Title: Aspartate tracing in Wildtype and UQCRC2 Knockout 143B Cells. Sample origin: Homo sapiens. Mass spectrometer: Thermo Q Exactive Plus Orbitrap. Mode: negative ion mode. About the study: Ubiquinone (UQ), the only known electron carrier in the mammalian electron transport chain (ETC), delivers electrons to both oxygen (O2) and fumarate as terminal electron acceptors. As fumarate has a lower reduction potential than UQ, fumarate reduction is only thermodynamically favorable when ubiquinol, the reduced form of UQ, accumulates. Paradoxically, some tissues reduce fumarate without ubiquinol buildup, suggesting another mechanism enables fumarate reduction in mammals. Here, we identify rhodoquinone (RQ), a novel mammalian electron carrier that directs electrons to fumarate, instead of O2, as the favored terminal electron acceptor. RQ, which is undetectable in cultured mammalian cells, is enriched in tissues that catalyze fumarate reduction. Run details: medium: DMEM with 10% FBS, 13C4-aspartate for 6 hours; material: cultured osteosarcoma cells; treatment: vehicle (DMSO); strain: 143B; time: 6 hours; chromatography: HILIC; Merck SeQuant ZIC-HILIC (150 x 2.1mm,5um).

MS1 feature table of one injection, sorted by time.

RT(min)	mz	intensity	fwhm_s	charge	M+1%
8.50	330.024	3.5e4	10	-	-
8.52	291.131	1.8e5	9	-	-
8.52	436.113	1.7e5	9	-	-
8.52	124.000	1.2e5	14	-	-
8.52	128.047	7.4e4	11	-	-
8.52	108.011	7.1e4	16	-	-
8.52	159.129	4.8e4	34	-	-
8.52	422.120	4.4e4	10	1	28
8.52	356.051	4.1e4	14	-	-
8.52	293.062	3.9e4	10	1	17
8.52	640.116	3.6e4	7	-	-
8.52	407.080	2.6e4	4	-	-
8.53	368.108	3.0e4	16	-	-
8.55	165.018	1.2e5	31	-	-
8.55	472.065	9.5e4	10	1	34
8.55	168.014	9.0e4	17	-	-
8.55	787.117	6.3e4	10	-	-
8.55	107.024	6.0e4	14	-	-
8.55	115.919	5.5e4	13	-	-
8.55	187.133	5.2e4	11	-	-
8.55	182.986	5.0e4	11	-	-
8.55	181.965	4.8e4	13	-	-
8.55	241.011	4.1e4	11	-	-
8.55	183.017	3.9e4	11	-	-
8.55	113.034	3.8e4	19	-	-
8.55	151.075	3.6e4	10	-	-
8.55	123.992	3.4e4	9	-	-
8.55	432.129	3.3e4	9	-	-
8.55	458.125	5.1e4	10	-	-
8.57	132.055	1.8e5	7	-	-
8.57	82.028	1.2e5	21	-	-
8.57	83.024	1.1e5	7	-	-
8.57	86.023	7.3e4	24	-	-
8.57	308.032	7.0e4	9	-	-
8.57	275.088	7.0e4	13	-	-
8.57	157.115	6.6e4	11	-	-
8.57	157.128	6.3e4	6	-	-
8.57	606.166	5.9e4	9	1	41
8.57	163.061	5.7e4	24	-	-
8.57	81.952	5.7e4	13	-	-
8.57	564.057	4.2e4	9	-	-
8.57	383.100	3.5e4	20	-	-
8.57	133.065	3.4e4	7	-	-
8.57	229.144	3.2e4	4	-	-
8.57	165.055	3.1e4	19	-	-
8.57	214.189	3.0e4	6	-	-
8.57	437.116	2.6e4	11	-	-
8.57	294.054	2.6e4	10	-	-
8.57	235.133	2.6e4	4	-	-
8.57	401.065	2.4e4	10	-	-
8.57	452.027	2.2e4	11	-	-
8.58	379.082	6.1e4	16	-	-
8.58	585.110	4.4e4	9	1	36
8.58	430.954	3.6e4	9	-	-
8.60	417.060	1.9e5	9	1	22
8.60	80.964	1.4e5	29	-	-
8.60	125.003	1.3e5	14	-	-
8.60	100.932	9.5e4	13	-	-
8.60	286.978	9.4e4	9	-	-
8.60	429.956	7.5e4	7	-	-
8.60	418.000	5.5e4	10	-	-
8.60	460.109	5.4e4	10	1	15
8.60	474.060	4.6e4	10	-	-
8.60	81.044	4.2e4	9	-	-
8.60	439.054	4.1e4	9	-	-
8.60	215.128	4.0e4	7	-	-
8.60	127.896	3.8e4	9	-	-
8.60	328.022	3.7e4	10	-	-
8.60	170.081	3.4e4	9	-	-
8.60	227.992	3.3e4	21	-	-
8.60	576.952	3.2e4	9	1	48
8.60	404.104	3.2e4	14	-	-
8.60	93.000	3.1e4	6	-	-
8.60	337.091	2.6e4	10	-	-
8.60	111.080	2.5e4	6	-	-
8.60	598.008	2.2e4	9	-	-
8.60	321.130	3.1e4	16	-	-
8.60	359.168	3.0e4	17	-	-
8.60	482.091	2.7e4	9	-	-
8.60	586.173	2.2e4	10	-	-
8.60	356.107	2.2e4	9	-	-
8.62	451.011	7.6e4	9	1	36
8.62	106.979	6.7e4	13	-	-
8.62	235.075	5.6e4	13	-	-
8.62	543.000	5.1e4	9	1	31
8.62	164.070	4.7e4	6	-	-
8.62	162.957	4.6e4	16	-	-
8.62	431.951	4.1e4	9	-	-
8.62	185.041	3.5e4	11	-	-
8.62	188.141	3.3e4	7	-	-
8.62	156.102	3.2e4	19	-	-
8.62	159.029	2.9e4	7	-	-
8.62	168.049	2.7e4	10	-	-
8.62	521.034	5.8e4	10	-	-
8.62	335.053	3.6e4	10	-	-
8.62	378.088	2.5e4	17	-	-
8.64	126.055	7.5e4	19	-	-
8.64	270.076	5.3e4	9	-	-
8.64	116.034	4.9e4	30	-	-
8.64	194.905	4.7e4	7	-	-
8.64	624.066	4.0e4	9	-	-
8.64	110.974	3.6e4	6	-	-
8.64	251.017	3.1e4	7	-	-
8.64	186.157	2.6e4	10	-	-
8.65	499.051	1.1e5	7	1	17
8.65	255.221	3.2e4	20	-	-
8.67	145.050	1.6e5	14	-	-
8.67	189.053	7.1e4	14	-	-
8.67	130.039	6.6e4	7	-	-
8.67	83.049	5.0e4	24	-	-
8.67	123.055	4.5e4	26	-	-
8.67	142.086	3.6e4	14	-	-
8.67	77.968	3.1e4	13	-	-
8.67	612.025	2.9e4	9	-	-
8.67	681.120	2.7e4	6	-	-
8.67	292.046	2.4e4	13	-	-
8.67	453.073	1.6e5	9	-	-
8.67	453.060	1.0e5	9	1	29
8.67	287.981	7.1e4	7	-	-
8.67	530.172	6.4e4	9	-	-
8.67	487.010	4.6e4	9	1	32
8.67	600.056	3.3e4	10	-	-
8.67	475.054	2.9e4	10	-	-
8.69	313.071	1.3e5	6	-	-
8.69	100.075	8.8e4	14	-	-
8.69	125.899	6.0e4	6	-	-
8.69	578.088	5.6e4	7	1	30
8.69	193.072	4.8e4	10	-	-
8.69	105.018	4.6e4	16	-	-
8.69	474.114	4.5e4	10	-	-
8.69	105.033	4.2e4	26	-	-
8.69	249.055	3.6e4	11	-	-
8.69	165.055	3.3e4	7	-	-
8.69	152.071	3.2e4	10	-	-
8.69	434.102	9.0e4	7	-	-
8.69	578.073	3.6e4	7	1	50
8.69	556.105	3.0e4	7	1	54
8.69	469.047	2.5e4	7	-	-
8.71	243.062	8.1e4	13	-	-
8.71	171.048	6.9e4	14	-	-
8.71	108.020	5.3e4	7	-	-
8.71	197.117	4.5e4	10	-	-
8.71	406.001	3.9e4	9	-	-
8.71	253.181	2.6e4	21	-	-
8.71	682.117	2.4e4	6	-	-
8.72	635.142	3.6e4	9	-	-
8.72	344.032	2.9e4	14	-	-
8.74	265.086	5.3e4	13	-	-
8.74	306.115	3.2e4	6	-	-
8.74	616.156	3.1e4	7	-	-
8.74	329.061	2.8e4	16	-	-
8.74	618.252	2.4e4	7	-	-
8.76	306.253	5.6e4	7	-	-
8.76	99.044	5.3e4	62	-	-
8.76	181.086	3.6e4	26	-	-
8.76	189.039	3.2e4	9	-	-
8.77	613.160	1.2e5	11	-	-
8.79	328.058	1.9e5	15	-	-
8.79	157.129	7.6e4	14	-	-
8.79	306.110	6.2e4	11	-	-
8.79	328.046	5.3e4	9	-	-
8.79	197.154	4.6e4	17	-	-
8.79	215.128	4.6e4	11	-	-
8.79	192.102	3.5e4	14	-	-
8.79	511.125	3.4e4	16	-	-
8.79	328.127	3.2e4	14	-	-
8.79	306.100	1.3e5	11	-	-
8.79	361.996	9.6e4	15	-	-
8.81	210.088	1.3e5	13	-	-
8.81	76.519	1.2e5	14	-	-
8.81	796.226	9.4e4	10	1	52
8.81	177.033	8.4e4	14	-	-
8.81	157.116	7.6e4	19	-	-
8.81	179.045	5.3e4	13	-	-
8.81	200.173	5.0e4	101	-	-
8.81	345.087	4.7e4	21	-	-
8.81	186.114	4.6e4	13	-	-
8.81	126.091	3.3e4	11	-	-
8.81	97.149	3.2e4	6	-	-
8.81	673.207	2.8e4	11	-	-
8.81	275.099	3.8e4	16	-	-
8.83	245.062	1.7e5	13	-	-
8.83	125.899	1.1e5	9	-	-
8.83	160.006	1.1e5	14	-	-
8.83	228.098	1.1e5	11	-	-
8.83	143.045	8.7e4	16	-	-
8.83	363.992	6.2e4	10	-	-
8.83	243.075	5.9e4	12	-	-
8.83	88.003	5.6e4	33	-	-
8.83	979.292	3.9e4	6	-	-
8.83	282.244	2.9e4	16	-	-
8.83	221.154	2.9e4	7	-	-
8.83	273.085	2.8e4	14	-	-
8.84	289.069	5.6e4	13	-	-
8.84	549.194	2.9e4	11	-	-
8.84	349.120	2.6e4	12	-	-
8.84	521.132	2.6e4	10	-	-
8.86	175.024	5.8e4	11	-	-
8.86	260.089	5.2e4	13	-	-
8.86	262.086	4.3e4	16	-	-
8.86	185.056	3.9e4	7	-	-
8.86	156.138	3.4e4	7	-	-
8.86	284.061	2.5e4	11	-	-
8.86	281.212	2.5e4	17	-	-
8.86	307.114	2.3e4	28	-	-
8.86	672.209	6.5e4	12	-	-
8.86	445.091	3.4e4	10	-	-
8.86	584.167	2.8e4	9	-	-
8.88	306.091	1.9e5	13	-	-
8.88	226.048	7.0e4	11	-	-
8.88	98.972	6.6e4	13	-	-
8.88	427.124	5.6e4	10	-	-
8.88	304.115	4.9e4	13	-	-
8.88	108.020	4.6e4	7	-	-
8.88	242.078	4.3e4	10	-	-
8.88	144.073	3.7e4	7	-	-
8.88	93.000	3.5e4	14	-	-
8.88	170.081	3.2e4	10	-	-
8.88	241.144	2.8e4	9	-	-
8.88	254.248	2.8e4	19	-	-
8.90	548.191	1.3e5	11	-	-
8.90	146.060	1.0e5	16	-	-
8.90	123.992	5.3e4	13	-	-
8.90	167.034	4.7e4	11	-	-
8.90	158.081	4.3e4	14	-	-
8.90	105.935	2.3e4	10	-	-
8.91	365.124	5.2e4	7	-	-
8.93	146.037	1.6e5	13	-	-
8.93	169.045	1.5e5	11	-	-
8.93	151.061	1.2e5	9	-	-
8.93	127.896	6.7e4	21	-	-
8.93	168.102	5.8e4	21	-	-
8.93	200.068	5.4e4	16	-	-
8.93	100.039	5.2e4	72	-	-
8.93	246.063	4.3e4	11	-	-
8.93	136.039	3.9e4	11	-	-
8.93	287.101	3.9e4	10	-	-
8.93	166.026	3.6e4	7	-	-
8.93	181.086	3.5e4	6	-	-
8.93	90.932	2.5e4	7	-	-
8.93	119.034	2.3e4	9	-	-
8.93	227.207	2.3e4	10	-	-
8.93	397.114	2.9e4	13	-	-
8.95	695.244	1.5e5	11	1	33
8.95	145.987	1.3e5	11	-	-
8.95	125.899	1.2e5	6	-	-
8.95	114.935	6.2e4	34	-	-
8.95	137.096	5.8e4	16	-	-
8.95	102.058	5.7e4	11	-	-
8.95	150.057	5.6e4	7	-	-
8.95	351.094	5.2e4	13	-	-
8.95	293.099	5.2e4	11	-	-
8.95	286.060	4.6e4	9	-	-
8.95	332.122	4.3e4	3	-	-
8.95	128.070	3.3e4	6	-	-
8.98	154.026	1.4e5	14	-	-
8.98	174.115	6.4e4	14	-	-
8.98	133.051	6.0e4	9	-	-
8.98	103.052	5.5e4	11	-	-
8.98	72.008	4.6e4	36	-	-
8.98	337.093	3.9e4	10	-	-
8.98	97.148	3.9e4	13	-	-
8.98	237.134	2.8e4	3	-	-
8.98	84.044	2.7e4	7	-	-
9.00	91.049	1.7e5	9	-	-
9.00	659.231	9.1e4	10	1	23
9.00	468.129	8.5e4	27	1	22
9.00	157.115	7.4e4	13	-	-
9.00	842.296	6.7e4	6	-	-
9.00	197.117	6.1e4	141	-	-
9.00	115.022	5.9e4	10	-	-
9.00	91.039	5.6e4	18	-	-
9.00	167.107	5.5e4	208	-	-
9.00	164.071	5.1e4	52	-	-
9.00	184.000	4.7e4	7	-	-
9.00	211.133	4.6e4	14	-	-
9.00	221.117	4.2e4	6	-	-
9.00	316.070	3.8e4	11	-	-
9.00	126.055	3.7e4	7	-	-
9.00	160.043	3.3e4	11	-	-
9.00	136.862	2.9e4	6	-	-
9.00	512.177	3.1e4	11	-	-
9.02	83.024	1.3e5	4	-	-
9.02	343.091	1.2e5	13	-	-
9.02	125.898	1.0e5	7	-	-
9.02	186.025	9.9e4	18	-	-
9.02	498.134	6.0e4	13	-	-
9.02	84.008	5.2e4	48	-	-
9.02	351.014	4.9e4	11	-	-
9.02	283.191	4.5e4	17	-	-
9.02	195.138	4.2e4	43	-	-
9.02	127.014	3.5e4	6	-	-
9.02	317.086	3.1e4	3	-	-
9.03	407.089	3.1e4	13	-	-
9.05	146.052	1.8e5	13	-	-
9.05	175.037	1.5e5	13	-	-
9.05	357.133	4.9e4	14	1	13
9.05	99.019	2.7e4	6	-	-
9.05	223.181	2.4e4	6	-	-
9.07	146.055	1.1e5	9	-	-
9.07	349.018	1.1e5	9	-	-
9.07	131.034	9.8e4	50	-	-
9.07	174.053	6.1e4	7	-	-
9.07	90.045	4.9e4	6	-	-
9.07	77.968	4.4e4	48	-	-
9.07	108.020	4.4e4	20	-	-
9.07	225.149	4.2e4	4	-	-
9.07	343.075	2.8e4	9	-	-
9.07	164.115	2.8e4	13	-	-
9.07	187.106	2.4e4	7	-	-
9.07	300.049	1.5e5	14	-	-
9.07	315.068	1.3e5	10	-	-
9.07	245.971	3.6e4	13	-	-
9.07	321.087	2.9e4	24	-	-
9.07	318.090	2.7e4	9	-	-
9.07	658.165	2.5e4	16	-	-
9.09	160.060	1.1e5	14	-	-
9.09	334.125	7.5e4	11	1	12
9.09	183.970	4.6e4	9	-	-
9.09	331.055	4.4e4	9	-	-
9.09	339.016	4.0e4	9	-	-
9.09	109.028	3.2e4	19	-	-
9.09	518.069	2.9e4	10	1	36
9.09	488.162	2.6e4	10	-	-
9.09	337.051	2.2e4	9	1	34
9.10	475.098	2.6e4	11	1	34
9.12	335.003	1.3e5	7	-	-
9.12	305.078	6.9e4	7	-	-
9.12	157.116	6.7e4	24	-	-
9.12	137.039	3.6e4	14	-	-
9.12	243.159	2.6e4	10	-	-
9.12	329.061	2.5e4	13	-	-
9.12	144.066	2.5e4	7	-	-
9.12	105.054	2.5e4	13	-	-
9.12	350.016	2.2e4	10	-	-
9.12	336.998	5.1e4	11	-	-
9.14	89.042	1.4e5	16	-	-
9.14	118.032	1.4e5	19	-	-
9.14	301.053	1.2e5	8	1	21
9.14	71.012	9.9e4	41	-	-
9.14	209.973	5.8e4	19	-	-
9.14	484.118	4.6e4	7	1	28
9.14	336.000	4.3e4	7	-	-
9.14	317.039	3.6e4	9	-	-
9.14	166.050	2.4e4	6	-	-
9.15	427.025	5.6e4	16	-	-
9.15	305.066	3.4e4	9	-	-
9.17	134.033	2.0e5	14	-	-
9.17	133.026	9.6e4	14	-	-
9.17	138.047	7.6e4	14	-	-
9.17	217.082	5.7e4	11	-	-
9.17	315.096	5.7e4	5	-	-
9.17	303.023	4.1e4	9	-	-
9.17	267.072	3.4e4	10	-	-
9.17	215.128	3.1e4	7	-	-
9.17	113.034	2.8e4	9	-	-
9.19	191.019	1.7e5	46	-	-
9.19	320.987	1.5e5	10	-	-
9.19	325.000	1.1e5	9	-	-
9.19	187.024	9.0e4	20	-	-
9.19	206.958	7.4e4	12	-	-
9.19	322.982	7.0e4	10	-	-
9.19	90.046	6.4e4	9	-	-
9.19	326.996	4.5e4	10	-	-
9.19	100.932	4.3e4	13	-	-
9.19	136.862	4.1e4	22	-	-
9.19	88.003	4.0e4	53	-	-
9.19	98.965	3.6e4	25	-	-
9.19	111.080	3.3e4	26	-	-
9.19	343.117	3.1e4	10	-	-
9.19	136.890	3.0e4	11	-	-
9.19	152.070	2.8e4	6	-	-
9.19	239.128	2.7e4	4	-	-
9.19	291.063	1.6e5	10	1	7
9.19	321.984	4.1e4	9	-	-
9.19	474.146	3.3e4	13	1	25
9.19	461.083	3.1e4	12	-	-
9.21	205.960	1.9e5	17	-	-
9.21	125.899	9.1e4	9	-	-
9.21	291.051	6.1e4	9	1	14
9.21	247.093	6.0e4	16	-	-
9.21	131.979	4.6e4	13	-	-
9.21	137.096	4.4e4	166	-	-
9.21	143.959	3.7e4	10	-	-
9.21	99.924	3.1e4	9	-	-
9.21	325.998	3.1e4	9	-	-
9.21	176.022	3.0e4	10	-	-
9.21	165.055	2.9e4	39	-	-
9.21	295.076	2.7e4	9	-	-
9.21	261.072	2.4e4	6	-	-
9.22	287.037	9.3e4	9	1	16
9.22	342.969	2.4e4	10	-	-
9.24	207.955	7.7e4	16	-	-
9.24	86.023	5.2e4	61	-	-
9.24	115.919	4.3e4	12	-	-
9.24	158.024	4.2e4	13	-	-
9.24	132.036	4.2e4	9	-	-
9.24	133.064	3.3e4	36	-	-
9.24	233.978	3.1e4	10	-	-
9.24	133.086	2.7e4	12	-	-
